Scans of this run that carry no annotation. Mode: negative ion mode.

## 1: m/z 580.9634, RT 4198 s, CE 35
218.8829	178
231.0280	318
266.3103	500
280.9888	748
317.3735	365
319.0771	311
344.2156	163
375.3120	166
381.1312	999
484.3263	242
485.3882	559
488.0598	580
489.4136	346
506.3275	238
512.2278	267
518.0667	343
536.5958	380
537.4796	477
541.0922	394
542.2634	250
562.2280	976
563.2551	984

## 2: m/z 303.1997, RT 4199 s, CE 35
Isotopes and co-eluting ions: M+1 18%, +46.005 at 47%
257.0720	11
283.1502	18
285.1698	999
287.2316	23

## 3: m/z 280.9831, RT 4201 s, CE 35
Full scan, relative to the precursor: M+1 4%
167.0968	32
178.9627	103
193.0484	74
219.1608	95
221.1203	20
223.2698	31
235.0469	260
237.0471	578
239.1551	43
252.0324	32
261.2021	52
262.2416	137
263.1684	796
263.8951	37
265.0369	999
266.0362	20

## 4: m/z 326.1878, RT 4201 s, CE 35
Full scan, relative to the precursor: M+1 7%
183.0908	659
184.0628	999
184.9844	288
186.1114	80
197.1495	16
198.1234	13
199.2319	28
212.0893	11
239.1742	11
240.0721	11
253.0465	12
261.2469	77
262.2569	53
280.1034	13
281.1963	10
281.9150	15
283.1922	36
306.2051	17
308.3707	62
309.7281	21

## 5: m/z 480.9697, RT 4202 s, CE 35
153.0288	96
168.9738	386
212.9604	110
219.1351	234
273.1241	237
281.2011	727
309.2420	125
331.1519	904
381.0631	124
399.8862	119
404.1744	211
407.3735	133
414.2491	97
419.3000	142
434.2934	231
435.1430	496
436.4121	999
437.4293	435
444.1199	97
447.5165	96
462.3899	283
463.3083	211

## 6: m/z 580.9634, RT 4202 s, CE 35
268.9654	245
281.0925	379
330.8015	731
381.0885	270
388.2978	260
396.8502	230
450.9288	287
463.3704	261
467.4109	338
484.4998	273
485.3113	575
513.3906	232
517.5632	346
527.7963	222
534.3241	300
535.4025	999
536.9861	264
537.6696	236
543.3601	178
557.7344	186
563.6530	353
565.2527	193

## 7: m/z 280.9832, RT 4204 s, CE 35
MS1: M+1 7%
94.8867	33
112.8861	26
160.9598	29
197.2541	36
209.1848	29
213.0022	79
215.0692	18
218.9080	102
236.9456	827
238.8746	22
240.8154	39
245.2582	154
261.1554	45
263.2104	898
263.9371	22
265.0333	999
268.8394	22
276.9249	26

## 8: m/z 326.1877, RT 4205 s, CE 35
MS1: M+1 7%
119.1613	11
169.9730	18
182.9827	728
183.9854	999
185.0266	330
186.1255	105
196.9854	41
238.1645	10
239.1318	10
240.2892	11
253.0885	13
261.2187	150
281.2263	36
282.2737	43
283.2302	10
297.9742	13
299.1102	16
308.2036	24

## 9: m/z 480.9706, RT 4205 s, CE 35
168.9767	164
219.0725	336
245.0449	126
280.9222	378
331.0817	999
375.0367	155
389.1869	511
391.3198	138
393.2817	192
408.7515	260
413.0350	221
419.4000	129
422.2896	167
423.4198	168
434.1781	134
434.8969	331
437.3233	665
444.4646	175
451.5251	168
453.1490	161
461.9239	365
463.2032	690

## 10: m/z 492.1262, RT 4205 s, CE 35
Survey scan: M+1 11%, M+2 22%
197.1077	11
202.9238	15
293.0609	54
309.3159	15
343.1607	19
363.9114	11
374.2444	20
409.1691	10
423.5045	16
429.4006	27
432.5236	29
441.2391	20
445.2674	503
446.3859	132
447.3296	27
448.5270	13
454.2978	414
456.2567	999
463.6895	24
474.0193	48

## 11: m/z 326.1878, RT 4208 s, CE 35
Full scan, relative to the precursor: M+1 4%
169.9241	28
171.0762	17
182.9780	721
184.0207	999
185.0712	382
186.1414	118
197.0174	20
199.0997	24
225.2094	14
261.2198	55
281.3290	33
282.3445	42
283.2776	33
297.2698	19
307.3353	18
316.9053	11

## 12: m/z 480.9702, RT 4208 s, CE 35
169.0752	639
245.0900	207
253.8290	292
281.0292	969
330.9454	999
333.3736	128
339.0389	155
349.2580	143
370.8366	217
400.2001	124
418.0824	206
429.4976	136
434.3068	213
435.3159	226
436.4325	249
437.1189	273
442.1115	200
444.2856	128
453.4692	264
461.9789	216
463.3885	735
464.2889	253

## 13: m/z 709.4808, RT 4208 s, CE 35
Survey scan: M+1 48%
279.3058	999
280.2841	473
280.9924	26
379.9033	48
399.4534	37
405.3555	29
446.9177	25
447.5285	22
448.1981	30
580.9975	33
606.0528	42
625.2900	31
626.0049	25
641.4471	24
645.7934	17
646.4138	18
663.3653	36
666.6456	58
673.8566	40
682.7885	20
691.9352	64
692.8066	49

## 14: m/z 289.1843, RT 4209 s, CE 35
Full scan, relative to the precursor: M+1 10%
245.1822	15
271.2728	999
273.2253	49

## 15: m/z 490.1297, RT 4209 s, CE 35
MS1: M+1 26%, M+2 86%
200.8627	14
221.1917	10
283.3546	30
340.6661	15
343.0231	14
354.3211	19
371.3095	14
378.0839	12
393.4525	15
426.1981	12
431.2246	17
432.2458	20
443.0738	29
444.2445	85
446.1006	24
450.2484	13
452.1787	24
454.3057	999
455.1826	10
471.3410	31
472.7461	10

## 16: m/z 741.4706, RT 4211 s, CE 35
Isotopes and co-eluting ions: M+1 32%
253.1162	21
277.3432	98
447.3718	11
449.2208	12
481.1307	13
505.3226	999
631.0524	28
657.1835	14
665.7454	19
674.3207	14
694.8636	14
695.8354	13
697.5217	15
699.4268	12
726.6763	12

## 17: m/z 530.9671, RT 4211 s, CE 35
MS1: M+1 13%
269.0883	716
273.0153	178
281.0486	171
323.2489	240
331.1178	345
347.2523	247
381.2006	523
384.8927	242
406.9723	298
438.5016	172
484.0091	184
485.1273	324
486.0563	425
487.1003	624
489.2709	172
494.1617	993
495.0822	310
496.5418	355
509.2944	173
512.5711	409
513.5396	999
516.4422	182

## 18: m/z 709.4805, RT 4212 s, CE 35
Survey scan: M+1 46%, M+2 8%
277.1228	50
279.3336	999
325.1356	23
350.1877	29
405.3808	12
415.4988	16
447.2582	92
448.3434	69
488.1173	31
566.9848	53
593.0413	38
595.6932	15
617.6368	15
624.5959	26
630.7921	52
660.2866	14
664.4971	58
666.3942	19
671.8124	31
676.5195	38
678.3072	14
689.7175	31

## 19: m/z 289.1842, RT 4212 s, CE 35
271.2701	999
273.2713	28

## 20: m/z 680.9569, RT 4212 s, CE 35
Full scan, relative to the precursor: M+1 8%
281.0763	193
331.0433	329
332.0735	450
351.2334	250
369.0815	212
380.8915	418
407.3319	468
414.9448	169
431.1194	556
431.9813	322
434.2606	425
451.3120	232
481.1771	291
592.3983	214
600.6949	175
621.2399	323
626.7525	231
627.4341	267
634.9655	999
636.3432	384
644.8991	203
662.7318	358

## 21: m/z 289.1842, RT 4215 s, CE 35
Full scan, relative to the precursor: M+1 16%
245.0589	13
271.2620	999
273.1093	28

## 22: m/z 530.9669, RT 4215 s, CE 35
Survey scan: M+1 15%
269.0908	190
281.1034	999
301.2170	141
321.2744	186
331.1205	321
350.9883	128
381.0021	429
434.4256	195
435.1931	279
437.6682	249
457.3041	214
462.8918	148
471.1205	234
479.4193	164
485.1744	226
486.6599	194
487.3760	185
498.0300	190
500.3375	137
512.4460	355
513.2341	341
515.3974	208

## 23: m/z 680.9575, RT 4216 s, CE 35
281.1160	319
331.0902	561
381.1549	876
429.7449	356
441.3085	164
453.1301	367
466.1602	432
478.2593	254
595.5148	237
601.2690	426
616.8081	674
617.4963	260
634.4973	504
635.1919	368
637.7985	337
643.1642	472
644.1652	602
648.2903	299
657.4395	999
661.2779	259
662.3435	234
663.3386	602

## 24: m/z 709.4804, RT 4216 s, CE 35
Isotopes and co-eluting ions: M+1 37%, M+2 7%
279.1953	999
355.0500	27
367.2059	37
380.2035	40
429.2973	49
447.2281	77
448.3021	171
550.1947	43
580.4774	79
588.2756	46
625.0433	39
647.1260	36
664.0345	104
665.7187	64
666.9890	32
668.6469	40
672.0696	35
674.4896	27
676.0893	92
687.9396	41
692.2839	89
693.2507	37

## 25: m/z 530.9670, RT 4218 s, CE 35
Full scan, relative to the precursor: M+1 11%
169.1392	377
212.9575	421
270.0706	256
281.0751	999
331.1115	871
351.2211	235
380.9617	747
462.2015	251
469.0671	251
471.3999	396
472.2088	195
481.0052	187
484.1552	493
485.3624	527
486.1718	242
487.0335	715
495.2961	592
496.2457	220
510.0821	253
510.9285	181
512.6592	686
513.5472	492

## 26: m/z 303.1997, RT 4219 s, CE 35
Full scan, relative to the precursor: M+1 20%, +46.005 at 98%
241.2735	19
259.1967	21
285.1809	999
287.2480	37

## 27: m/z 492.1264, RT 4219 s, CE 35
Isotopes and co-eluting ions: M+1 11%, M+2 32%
203.1965	10
286.0448	14
292.9472	55
333.7652	10
339.9104	10
343.0169	28
368.2558	11
402.2959	14
412.6524	12
418.6921	28
445.1656	242
446.2119	114
454.2751	408
456.1742	999
460.5087	14
464.6888	16
473.9688	119

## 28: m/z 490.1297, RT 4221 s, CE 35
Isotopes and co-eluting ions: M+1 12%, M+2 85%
201.1194	15
322.1206	11
324.3721	11
443.4833	20
444.2892	44
445.6836	47
454.1723	999
454.7791	13
469.4128	18
470.1671	13
471.5772	28
472.4561	11
473.4765	25

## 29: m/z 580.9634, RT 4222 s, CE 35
269.2166	454
281.0372	661
319.2067	288
331.0780	259
374.2298	148
381.1604	999
387.1586	256
395.3591	223
430.9577	177
447.9244	269
476.1542	263
483.3298	245
484.3470	129
519.0519	288
532.9481	235
534.1213	320
534.9965	380
536.5715	450
539.1898	130
562.1104	670
562.8837	587
575.6371	164

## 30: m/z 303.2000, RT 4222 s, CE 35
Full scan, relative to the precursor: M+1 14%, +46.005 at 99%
285.3254	999
287.3399	37

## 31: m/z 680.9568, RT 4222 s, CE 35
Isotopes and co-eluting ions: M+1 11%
269.0819	131
280.3207	209
281.0939	312
319.1732	197
364.7009	127
369.3234	304
431.0486	235
497.1678	175
503.0217	125
536.5644	238
575.6948	155
592.1516	100
595.9112	754
609.8223	130
616.7748	242
618.0256	187
621.5142	156
634.0655	321
635.1840	100
637.9869	205
641.8138	181
662.7456	999

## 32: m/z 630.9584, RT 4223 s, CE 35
190.1490	290
280.9478	838
325.0803	142
326.2325	152
343.1180	222
346.2964	189
360.2945	161
366.1613	491
381.2637	391
456.0924	342
475.3420	160
487.1257	400
519.2101	450
542.1026	210
551.6634	283
563.2230	270
568.8288	236
584.3168	999
585.2072	602
587.0989	632
612.1865	504
612.9894	376

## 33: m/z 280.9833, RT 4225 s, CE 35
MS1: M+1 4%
96.8967	68
146.9068	52
165.0808	72
195.1233	44
197.2527	31
211.2328	52
218.7451	33
223.0558	135
225.9559	26
236.1959	106
237.0771	971
238.1618	24
253.1396	20
263.1075	999
263.9649	60
265.2175	977
272.0046	19

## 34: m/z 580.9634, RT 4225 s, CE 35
168.9843	242
195.1206	242
219.1378	289
221.8922	649
268.9451	376
280.8669	171
330.9954	999
381.0551	506
386.3804	149
484.0765	273
484.8714	393
508.5831	252
520.0812	158
533.3123	351
535.0706	323
536.3095	519
537.6837	214
547.7117	151
553.3221	218
560.6734	436
562.1351	282
563.2321	874

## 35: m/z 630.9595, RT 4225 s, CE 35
285.3364	615
301.9927	209
325.1417	280
330.9744	828
395.0438	551
424.7325	467
431.1700	848
458.3420	500
498.3286	550
500.0847	443
509.1758	377
562.8841	412
567.5744	434
571.3925	241
585.0309	751
586.3772	999
587.3928	553
590.7767	291
608.0544	638
612.8359	802
614.4023	206
622.1287	420

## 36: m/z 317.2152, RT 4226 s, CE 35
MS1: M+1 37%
257.0472	12
259.1346	14
260.9833	14
270.9618	18
273.2409	12
299.2141	999
301.0901	30

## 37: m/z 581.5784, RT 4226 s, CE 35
218.9134	415
281.0159	358
319.2133	603
330.9813	999
386.0231	166
395.4651	205
439.0339	274
463.4604	659
501.4675	233
514.0920	140
520.0774	221
535.1266	232
536.7913	140
537.7105	162
538.4521	763
541.3334	278
546.4419	567
547.5368	306
561.1008	979
562.0595	250
563.3499	528
572.9302	580

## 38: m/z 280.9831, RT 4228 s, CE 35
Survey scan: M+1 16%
97.0409	86
163.0800	21
178.9765	59
182.9740	29
189.1173	24
194.0483	24
194.9066	39
197.1484	35
212.9727	40
221.0661	54
224.2372	56
235.0818	38
237.0520	999
252.3176	21
253.1212	30
262.0109	81
263.1891	803
265.0760	714

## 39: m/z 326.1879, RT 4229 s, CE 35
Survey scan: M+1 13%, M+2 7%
169.9417	29
182.9530	724
184.0586	999
185.1350	297
185.9942	53
196.9787	18
198.0411	24
199.9469	13
212.0912	11
226.0897	11
227.0238	11
239.1850	18
261.2449	76
262.3077	41
263.2864	11
268.2984	25
281.2222	32
282.2010	28
308.1925	50

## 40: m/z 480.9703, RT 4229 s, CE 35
170.9924	85
218.8980	247
231.0760	374
244.9897	138
252.0108	87
281.0756	999
305.2756	77
323.6902	119
331.1252	537
391.1984	164
410.3967	77
417.0858	125
432.1194	179
434.5158	92
435.6649	430
437.1931	449
439.4030	233
445.3087	212
449.2056	69
450.3936	168
462.4148	279
463.3244	660

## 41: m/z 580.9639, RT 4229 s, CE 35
221.9856	300
269.0378	428
281.2308	999
301.0843	324
381.0654	342
393.2806	498
402.3950	233
478.7122	469
513.0647	602
514.9188	262
518.2081	679
520.1384	468
523.5391	520
534.2175	723
536.1980	278
537.4404	413
542.5849	507
544.5699	238
545.3860	424
561.0477	903
562.9637	781
563.7946	450

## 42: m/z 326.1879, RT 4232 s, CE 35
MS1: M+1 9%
182.9690	844
184.0254	999
185.0851	327
186.0818	128
197.0312	23
198.0157	11
199.1259	20
239.1456	11
261.2260	101
262.2832	73
281.2433	27
282.2065	37
307.2128	13
308.2701	38
309.1688	19

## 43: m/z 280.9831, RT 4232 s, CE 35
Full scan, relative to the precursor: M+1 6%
97.0302	42
149.1397	80
160.8974	31
189.1425	70
194.9867	60
212.9487	17
218.8463	46
234.9691	128
237.0182	917
245.1442	16
252.1008	33
252.8857	65
261.0118	29
263.0913	999
265.0879	841
275.0993	21

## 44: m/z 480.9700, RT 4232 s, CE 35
168.8928	188
188.9304	110
231.0207	285
280.9052	782
296.1158	99
331.1306	999
337.3629	171
408.4641	185
413.1115	109
417.3159	103
418.3183	154
423.1801	403
433.9243	149
434.7142	94
437.3348	304
439.3214	122
441.0870	135
442.7726	172
444.6986	258
461.0404	138
461.9867	126
463.7760	113

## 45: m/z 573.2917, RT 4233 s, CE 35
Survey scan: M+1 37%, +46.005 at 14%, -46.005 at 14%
225.2237	59
232.9442	41
253.1676	49
261.0543	137
403.3305	999
417.3337	629
431.2242	136
442.9033	78
469.0472	68
473.1720	46
476.9201	45
478.2510	50
501.2167	48
505.4102	53
511.0963	105
513.3787	65
527.2260	189
529.0311	143
536.8864	48
550.6941	80
555.1614	257
555.8633	62

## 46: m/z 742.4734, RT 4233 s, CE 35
254.3185	18
277.2167	72
280.0742	22
385.2484	18
410.0447	14
474.3820	19
479.5612	29
505.3269	999
506.3405	538
558.4012	40
625.1473	21
658.0759	66
662.7891	32
671.5839	34
673.9896	39
674.6091	105
696.8893	45
697.8631	41
715.4863	38
719.2988	27
722.0161	49
727.9742	13

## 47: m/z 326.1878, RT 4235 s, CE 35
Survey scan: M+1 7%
156.0152	19
170.1689	14
182.9303	610
184.0005	999
185.0383	239
186.0163	68
198.2212	10
261.2622	72
262.3226	63
263.2231	15
281.9624	60
282.9904	21
308.3631	24
310.9918	12

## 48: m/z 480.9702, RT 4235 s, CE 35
169.0980	145
218.8816	304
237.2785	245
245.1588	373
281.0512	999
285.1102	159
292.9814	274
329.0716	170
331.1244	716
334.1060	239
335.7968	268
365.2834	183
367.0613	231
397.1007	262
419.7030	245
423.0133	339
435.4442	410
445.3601	191
461.0132	518
462.3386	488
463.2686	774
464.4818	148

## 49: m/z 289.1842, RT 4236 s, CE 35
271.2474	999
273.1788	20

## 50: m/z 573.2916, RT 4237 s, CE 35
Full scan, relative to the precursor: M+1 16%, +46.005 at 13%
173.1217	122
187.0643	75
214.9677	73
215.9603	50
232.9924	46
261.2444	70
403.2880	999
417.3393	720
431.1287	488
466.0248	43
469.1852	48
471.1677	47
510.9774	45
515.3034	194
527.3805	112
528.1229	83
529.0344	211
534.9609	75
553.3399	75
554.8119	439
555.6535	129
571.0269	42

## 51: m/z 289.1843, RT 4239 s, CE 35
271.1508	999
273.3627	20

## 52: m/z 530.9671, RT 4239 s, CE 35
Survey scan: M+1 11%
168.9770	480
268.9844	478
281.1331	468
284.9954	204
319.0110	222
331.0970	999
356.2065	291
381.1104	344
403.1870	222
409.1349	247
446.0284	219
473.5585	418
485.4633	372
486.6772	524
487.4777	265
490.9566	298
493.8709	668
495.2928	352
496.1513	327
508.0735	242
512.1274	976
513.4287	356

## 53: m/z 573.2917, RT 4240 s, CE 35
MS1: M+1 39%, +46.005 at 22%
186.8659	39
273.1877	41
299.2274	28
343.4203	42
361.3099	50
385.2070	41
403.3314	999
417.3444	293
431.2414	385
443.1620	64
483.8064	85
499.1663	36
515.2614	32
526.7169	65
528.8500	101
533.3369	46
537.1566	33
541.8917	63
553.2329	63
555.0892	284
555.9102	38
570.0205	47

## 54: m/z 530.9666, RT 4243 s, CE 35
281.0837	548
295.1777	311
331.0378	999
339.1469	212
352.1805	599
369.1429	218
381.1368	881
384.2253	235
417.0347	209
424.1905	173
429.5067	187
434.3173	442
479.1722	194
485.2368	524
486.2048	464
490.9722	275
493.2455	267
494.4263	761
512.2183	191
513.0963	178
513.7101	272
515.3990	186

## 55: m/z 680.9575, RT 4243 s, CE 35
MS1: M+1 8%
280.8918	999
329.9771	264
331.1180	339
381.0262	404
431.0396	238
434.2778	375
481.0939	375
490.2531	299
552.5314	375
567.3630	404
575.1493	363
587.0010	236
600.6143	252
602.6595	360
627.3401	463
635.2523	608
636.0672	312
638.7691	227
641.0674	441
644.2415	235
662.4873	386
671.5879	627

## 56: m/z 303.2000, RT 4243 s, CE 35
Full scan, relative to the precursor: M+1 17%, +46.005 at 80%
285.3007	999
287.2626	20

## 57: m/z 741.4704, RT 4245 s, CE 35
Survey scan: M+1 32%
253.1653	16
277.3123	150
281.2520	17
343.0231	19
387.3099	19
410.4011	13
413.1960	28
460.7861	14
463.2429	26
489.2666	13
505.4235	999
539.4971	26
630.9683	21
636.7493	13
680.9551	21
695.2623	21
697.1337	38
702.3083	27
721.1339	35
722.1497	15
723.2375	56
723.9350	18

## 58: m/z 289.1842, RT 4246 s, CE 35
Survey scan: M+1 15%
271.2034	999
273.1789	22

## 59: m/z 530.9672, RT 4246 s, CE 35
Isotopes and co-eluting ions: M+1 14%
168.9215	237
269.0620	198
279.0929	230
281.1162	999
301.3290	400
331.0447	355
341.4025	317
381.0571	667
384.0452	239
412.3367	279
432.2160	156
435.3392	168
457.5378	169
468.1843	277
468.9321	179
483.9577	442
494.5298	314
506.2889	327
512.5670	758
513.3280	250
516.3113	424
522.3299	170

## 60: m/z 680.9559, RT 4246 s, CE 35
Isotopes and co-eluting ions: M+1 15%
281.0472	270
348.2007	232
480.9172	147
506.9091	168
551.8207	158
612.5327	363
613.1956	179
617.0826	290
621.0057	437
622.9009	250
630.4634	660
634.0741	501
635.1977	408
636.9366	713
637.6491	289
642.3712	999
653.2457	371
657.4294	253
658.6323	262
660.7449	614
676.9587	144
677.6132	168

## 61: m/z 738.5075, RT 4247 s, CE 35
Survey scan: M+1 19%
256.1617	45
279.2958	999
419.1204	126
430.8215	65
458.3580	41
487.2524	87
615.1252	109
628.9030	34
631.0161	611
641.7972	51
666.9961	23
677.6764	28
692.0807	20
695.2938	96
698.9488	28
702.2755	37
706.5440	45
719.3760	246
720.1186	58
724.0422	106
730.0265	129

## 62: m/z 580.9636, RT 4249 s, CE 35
241.0310	144
269.1850	528
280.9638	999
325.3615	172
331.1432	349
380.8820	218
391.1470	558
418.3882	158
431.0223	367
434.1623	245
452.2949	163
512.4513	303
517.8766	217
526.4594	305
534.2114	430
535.3033	515
536.7787	583
541.1406	347
543.4144	203
562.4363	225
563.5005	691
576.6249	200

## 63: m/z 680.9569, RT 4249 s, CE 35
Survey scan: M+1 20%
219.1070	518
279.2206	780
281.0237	298
310.1581	274
319.1519	360
381.1350	387
431.1552	415
481.0053	341
518.2763	292
537.9922	227
590.1718	432
599.6177	261
600.6777	942
620.5501	678
634.2822	271
636.2927	495
639.4105	250
662.0101	351
663.0049	999
663.6420	408
666.1392	272
671.6564	637

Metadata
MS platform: LTQ-FT (Thermo Fisher Scientific)
Run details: blank injection
Data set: LC-MS analysis of parsley
Repository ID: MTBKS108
